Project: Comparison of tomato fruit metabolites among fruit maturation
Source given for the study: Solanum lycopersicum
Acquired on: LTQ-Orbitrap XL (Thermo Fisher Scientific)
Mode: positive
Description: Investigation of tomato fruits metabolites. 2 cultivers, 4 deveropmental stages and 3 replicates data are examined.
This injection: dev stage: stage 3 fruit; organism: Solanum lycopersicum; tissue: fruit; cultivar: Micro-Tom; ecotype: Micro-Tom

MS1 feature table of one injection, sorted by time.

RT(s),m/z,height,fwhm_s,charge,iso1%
376,641.271,4.4e4,144,1,45
377,409.187,2.7e5,13,1,27
377,607.265,2.0e5,62,1,34
377,159.092,5.8e4,16,-,-
377,250.131,5.4e4,19,-,-
377,198.772,5.0e4,36,-,-
377,305.022,4.4e4,17,-,-
377,237.087,4.2e4,20,-,-
378,146.060,1.4e5,17,-,-
378,206.094,6.2e4,15,-,-
378,144.081,4.2e4,15,-,-
380,205.100,1.2e5,17,-,-
380,188.074,5.8e4,15,-,-
380,180.102,4.5e4,22,-,-
382,185.165,1.2e5,14,1,10
382,517.155,6.0e4,15,1,28
384,696.235,7.8e4,12,1,32
385,416.213,6.5e4,30,-,-
386,204.159,1.3e5,18,-,-
388,362.217,4.7e4,56,-,-
388,163.039,4.3e4,19,-,-
389,614.229,5.4e4,11,-,-
391,201.008,2.3e5,481,-,-
392,290.184,6.6e4,13,2,27
394,207.149,3.7e5,16,1,18
398,1146.754,4.3e4,48,-,-
399,346.132,1.4e5,21,1,19
399,218.102,6.2e4,17,-,-
399,148.643,4.6e4,13,-,-
401,195.088,3.1e5,74,-,-
401,148.141,2.1e5,12,-,-
401,394.164,1.1e5,20,-,-
401,364.233,4.6e4,38,-,-
403,363.092,2.5e5,17,1,17
403,235.186,4.1e4,20,-,-
404,293.150,2.8e5,20,1,16
404,291.107,5.6e4,22,-,-
406,188.165,4.3e4,17,-,-
409,222.160,4.2e4,14,-,-
411,263.112,4.7e4,14,-,-
411,252.171,4.3e4,17,-,-
413,207.102,2.8e5,10,-,-
413,525.145,5.9e4,14,1,23
413,444.207,5.7e4,16,-,-
413,517.155,5.6e4,42,-,-
413,277.093,4.9e4,18,-,-
413,198.774,4.1e4,19,-,-
415,631.198,1.2e5,25,1,34
415,472.138,6.8e4,18,1,30
416,506.187,5.2e4,20,1,25
418,427.207,1.2e5,13,1,17
418,469.145,5.2e4,33,-,-
420,248.186,1.9e5,18,1,12
420,384.188,5.5e4,18,-,-
420,355.102,4.7e4,15,-,-
420,198.778,4.3e4,15,-,-
424,429.133,4.9e4,19,1,36
426,450.233,4.9e4,27,-,-
427,225.112,3.5e5,25,1,11
427,405.175,3.3e5,25,1,21
427,111.044,1.6e5,5,-,-
427,387.165,9.9e4,23,-,-
427,459.095,8.6e4,23,-,-
427,458.087,7.0e4,23,-,-
427,189.091,6.6e4,25,-,-
427,403.571,6.5e4,14,3,51
427,136.062,4.5e4,12,-,-
429,243.123,1.9e5,33,1,12
429,427.157,4.4e4,25,-,-
431,109.028,6.7e4,29,-,-
431,246.170,4.3e4,67,-,-
432,265.155,1.2e5,18,-,-
432,565.276,9.8e4,11,1,33
432,290.196,5.8e4,104,-,-
436,318.155,2.3e5,19,1,13
436,480.207,5.9e4,19,-,-
437,182.985,1.6e5,520,-,-
438,424.218,5.1e4,21,-,-
440,551.384,5.0e4,17,1,27
440,193.097,5.0e4,17,-,-
440,467.275,4.7e4,14,1,23
441,370.171,7.7e4,17,-,-
443,340.160,1.9e5,20,1,14
445,578.292,7.3e4,13,-,-
448,132.102,9.1e4,12,-,-
449,217.155,4.7e4,12,-,-
452,147.031,6.5e4,357,-,-
453,444.207,3.4e5,16,1,19
453,584.218,2.8e5,13,1,28
453,466.192,4.5e4,18,-,-
453,198.782,4.2e4,11,-,-
456,488.170,1.0e5,17,1,19
458,195.088,3.2e5,837,-,-
458,292.212,1.2e5,15,1,15
458,406.207,1.0e5,16,1,18
462,301.092,8.7e4,18,-,-
462,179.070,5.1e4,28,-,-
463,139.039,1.6e5,17,-,-
463,318.118,1.3e5,18,1,13
463,198.783,4.7e4,49,-,-
